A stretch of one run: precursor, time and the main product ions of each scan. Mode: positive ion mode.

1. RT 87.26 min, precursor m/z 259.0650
125.1174 = 111 | 157.0226 = 231 | 158.1909 = 94
171.0271 = 72 | 173.1172 = 75 | 175.1080 = 74
185.0985 = 75 | 199.1372 = 168 | 201.1115 = 219
215.2659 = 74 | 217.0292 = 961 | 231.2289 = 194
241.2938 = 1000 | 242.2647 = 461

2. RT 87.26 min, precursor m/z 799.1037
100.1124 = 121 | 146.9820 = 253 | 155.0714 = 80
184.0732 = 1000 | 195.1000 = 94 | 197.0761 = 80
314.9249 = 128 | 397.1938 = 75 | 428.0752 = 85
429.0643 = 400 | 475.3967 = 73 | 514.2465 = 80
593.5927 = 89 | 777.6061 = 74

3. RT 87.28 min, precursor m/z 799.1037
184.0422 = 211 | 411.1426 = 142 | 637.3663 = 113
657.5217 = 238 | 658.7435 = 118 | 711.7236 = 168
738.6572 = 130 | 739.5870 = 902 | 740.5989 = 386
741.6090 = 210 | 755.5592 = 225 | 780.6885 = 429
781.7788 = 1000 | 782.8484 = 122

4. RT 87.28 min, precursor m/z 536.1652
147.0658 = 53 | 149.0449 = 624 | 167.0553 = 120
221.0844 = 120 | 223.0637 = 106 | 239.0950 = 56
281.0514 = 759 | 299.0620 = 1000 | 326.9655 = 77
341.0178 = 110 | 344.9765 = 263 | 359.0289 = 140
415.0371 = 382 | 417.8566 = 54

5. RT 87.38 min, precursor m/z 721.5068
100.1126 = 65 | 106.0949 = 57 | 109.0834 = 56
158.0785 = 55 | 181.0840 = 94 | 184.0733 = 1000
185.0768 = 151 | 195.0966 = 73 | 255.1189 = 70
265.8420 = 72 | 385.2632 = 65 | 500.7435 = 56
623.5534 = 57 | 691.4889 = 65

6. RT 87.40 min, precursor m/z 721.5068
184.0754 = 239 | 459.3418 = 154 | 475.3609 = 166
533.3659 = 110 | 589.5522 = 180 | 591.4229 = 192
633.5161 = 179 | 645.4694 = 188 | 647.3265 = 230
661.6179 = 527 | 663.5179 = 197 | 685.5630 = 130
703.5331 = 1000 | 704.6276 = 160

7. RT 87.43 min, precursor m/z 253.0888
100.1123 = 59 | 108.9267 = 694 | 109.1013 = 38
116.9681 = 103 | 123.0807 = 36 | 126.9371 = 153
132.9629 = 247 | 150.9738 = 55 | 168.9841 = 1000
179.0680 = 49 | 195.0359 = 65 | 195.1002 = 48
211.0310 = 191 | 211.1531 = 36

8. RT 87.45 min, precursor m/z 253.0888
123.0829 = 36 | 151.1139 = 36 | 165.1415 = 31
169.1098 = 58 | 175.1381 = 38 | 177.1616 = 47
193.0545 = 147 | 195.0564 = 165 | 197.0304 = 37
207.2284 = 79 | 210.9897 = 1000 | 217.2559 = 132
235.1584 = 580 | 236.1575 = 69

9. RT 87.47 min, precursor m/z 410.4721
100.1386 = 61 | 216.9602 = 1000 | 218.0178 = 57
222.1600 = 53 | 292.1990 = 49 | 311.2871 = 75
350.1769 = 185 | 351.1474 = 59 | 352.3307 = 99
369.1788 = 58 | 374.3502 = 128 | 375.2088 = 57
392.2736 = 559 | 393.2962 = 462

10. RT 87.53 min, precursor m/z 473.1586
100.1123 = 48 | 103.0753 = 136 | 116.9683 = 200
123.0414 = 62 | 195.0359 = 1000 | 197.0777 = 56
237.0828 = 412 | 255.1196 = 80 | 267.1196 = 113
281.1363 = 57 | 296.9422 = 139 | 325.1628 = 65
361.1565 = 84 | 417.2187 = 138

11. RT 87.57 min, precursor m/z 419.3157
127.0432 = 632 | 141.1529 = 52 | 148.9476 = 127
261.2234 = 48 | 275.1162 = 1000 | 289.1258 = 115
293.1351 = 247 | 331.3079 = 55 | 359.1330 = 57
361.2767 = 51 | 363.1796 = 48 | 377.1111 = 72
401.3131 = 184 | 402.2254 = 52

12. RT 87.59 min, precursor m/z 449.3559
85.0342 = 235 | 100.1366 = 102 | 141.0539 = 707
142.0255 = 566 | 143.0583 = 144 | 289.1601 = 441
290.1246 = 879 | 291.1128 = 1000 | 308.1659 = 273
309.1482 = 304 | 361.2261 = 191 | 389.3277 = 256
391.2289 = 104 | 431.3148 = 589

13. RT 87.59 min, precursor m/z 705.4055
123.0416 = 66 | 181.0832 = 63 | 184.0732 = 355
195.0992 = 55 | 211.0941 = 45 | 255.1218 = 47
259.0649 = 1000 | 325.1665 = 41 | 388.2148 = 34
453.2238 = 55 | 469.3286 = 247 | 579.3575 = 99
594.7281 = 33 | 597.9481 = 32

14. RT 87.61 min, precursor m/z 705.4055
184.1079 = 45 | 259.0327 = 548 | 469.3700 = 1000
470.2099 = 37 | 575.4483 = 51 | 579.4724 = 127
617.4742 = 47 | 631.5907 = 47 | 645.5853 = 96
687.0760 = 53 | 687.7609 = 175 | 688.6526 = 43

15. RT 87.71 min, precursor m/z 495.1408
258.9687 = 1000 | 435.2636 = 37 | 439.1908 = 227
476.4320 = 38 | 477.3404 = 82

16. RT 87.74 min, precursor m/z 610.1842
149.0450 = 181 | 221.0844 = 271 | 239.0950 = 142
266.9989 = 46 | 281.0514 = 153 | 283.2636 = 95
285.0098 = 300 | 299.0620 = 185 | 344.9771 = 53
355.0701 = 1000 | 400.9845 = 127 | 415.0366 = 88
418.9962 = 70

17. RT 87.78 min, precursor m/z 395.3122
109.0546 = 75 | 123.1122 = 75 | 151.1572 = 133
165.1442 = 124 | 193.1326 = 89 | 281.1627 = 69
293.1873 = 82 | 307.2632 = 82 | 321.2703 = 69
335.3345 = 357 | 353.2341 = 68 | 359.4016 = 128
377.2749 = 1000 | 378.2797 = 145

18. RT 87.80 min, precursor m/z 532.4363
402.2852 = 48 | 433.2893 = 261 | 444.3707 = 45
445.3232 = 67 | 447.1552 = 68 | 472.4636 = 75
474.3044 = 97 | 475.3958 = 72 | 487.3378 = 79
496.1616 = 53 | 497.2756 = 120 | 500.3204 = 55
514.3549 = 470 | 515.3433 = 1000

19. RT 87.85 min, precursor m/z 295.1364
123.0056 = 92 | 137.1373 = 53 | 183.1196 = 48
195.0508 = 39 | 207.1082 = 76 | 221.1399 = 69
235.0776 = 140 | 237.0250 = 1000 | 238.1006 = 48
249.1909 = 40 | 253.1820 = 59 | 259.2525 = 147
277.1266 = 761 | 278.1134 = 83

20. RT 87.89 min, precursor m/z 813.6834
183.9696 = 1000 | 628.5854 = 184 | 630.7982 = 33
673.5441 = 72 | 728.5438 = 39 | 739.4500 = 42
751.9235 = 33 | 753.5051 = 89 | 754.7065 = 66
755.7332 = 57 | 756.7274 = 42 | 770.9960 = 32
795.6229 = 416 | 796.6266 = 72

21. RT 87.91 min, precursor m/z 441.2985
251.1514 = 70 | 259.0490 = 53 | 269.2089 = 84
283.1383 = 53 | 309.1629 = 82 | 311.1654 = 74
315.2242 = 75 | 353.1620 = 45 | 367.1721 = 87
381.2028 = 129 | 383.1802 = 85 | 423.3021 = 246
424.3413 = 86 | 441.3044 = 1000

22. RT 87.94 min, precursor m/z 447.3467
85.1184 = 172 | 99.0676 = 129 | 141.0417 = 656
149.0326 = 50 | 289.0371 = 1000 | 307.1194 = 290

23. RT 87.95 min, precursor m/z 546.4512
445.4577 = 32 | 447.2861 = 1000 | 486.4175 = 32
488.3614 = 51 | 511.3075 = 52 | 527.8328 = 53
528.4780 = 121 | 529.3735 = 328

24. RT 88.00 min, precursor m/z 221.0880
102.9525 = 14 | 104.9681 = 36 | 116.9682 = 22
118.9838 = 335 | 132.9994 = 22 | 160.9268 = 16
161.0307 = 298 | 179.0413 = 83 | 221.0880 = 1000

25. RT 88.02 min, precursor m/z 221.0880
123.0018 = 62 | 131.1540 = 54 | 135.0847 = 81
137.1421 = 77 | 151.0976 = 70 | 161.0171 = 471
163.0916 = 147 | 165.0412 = 85 | 175.1497 = 224
179.0578 = 114 | 180.0164 = 53 | 193.0854 = 163
203.0540 = 1000 | 203.9884 = 87

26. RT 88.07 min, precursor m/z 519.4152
255.1538 = 129 | 283.1885 = 67 | 313.1456 = 116
327.2534 = 75 | 387.1897 = 100 | 431.4246 = 106
445.3374 = 156 | 457.4432 = 96 | 459.3861 = 296
461.2917 = 184 | 483.5642 = 69 | 501.3725 = 1000
502.2677 = 178 | 503.1585 = 90

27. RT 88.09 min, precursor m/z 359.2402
123.0282 = 260 | 137.1064 = 115 | 211.0328 = 204
213.1779 = 117 | 271.1327 = 316 | 274.0246 = 104
285.1343 = 234 | 299.1064 = 381 | 303.1880 = 170
313.1645 = 135 | 317.1029 = 193 | 323.3023 = 108
341.2592 = 1000 | 342.2023 = 363

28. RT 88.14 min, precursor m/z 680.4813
487.1964 = 41 | 535.0377 = 49 | 568.3149 = 47
595.3754 = 58 | 606.5972 = 79 | 620.5383 = 113
622.5577 = 87 | 623.4385 = 39 | 624.4166 = 262
627.1284 = 107 | 644.9875 = 85 | 645.7807 = 77
662.4857 = 1000 | 663.5065 = 327

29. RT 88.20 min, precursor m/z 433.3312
98.9843 = 1000 | 149.0233 = 473 | 208.9530 = 126
210.9501 = 179

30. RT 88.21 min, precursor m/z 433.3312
85.1218 = 325 | 99.0349 = 139 | 127.0657 = 513
141.0730 = 699 | 148.9719 = 172 | 210.9367 = 71
275.0905 = 1000 | 289.0812 = 932 | 293.1337 = 291
307.2239 = 224 | 318.9372 = 78 | 320.8918 = 537
322.9280 = 440 | 415.4309 = 203

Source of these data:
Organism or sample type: Mus musculus
Mass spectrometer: LTQ Orbitrap Velos Pro
This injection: material: lung; time: 1 days; method: lipidomics LC-MS/MS positive mode, LTQ Orbitrap Velos Pro
Title: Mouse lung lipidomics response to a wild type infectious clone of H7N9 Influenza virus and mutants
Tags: omics, lipidomics, H7N9
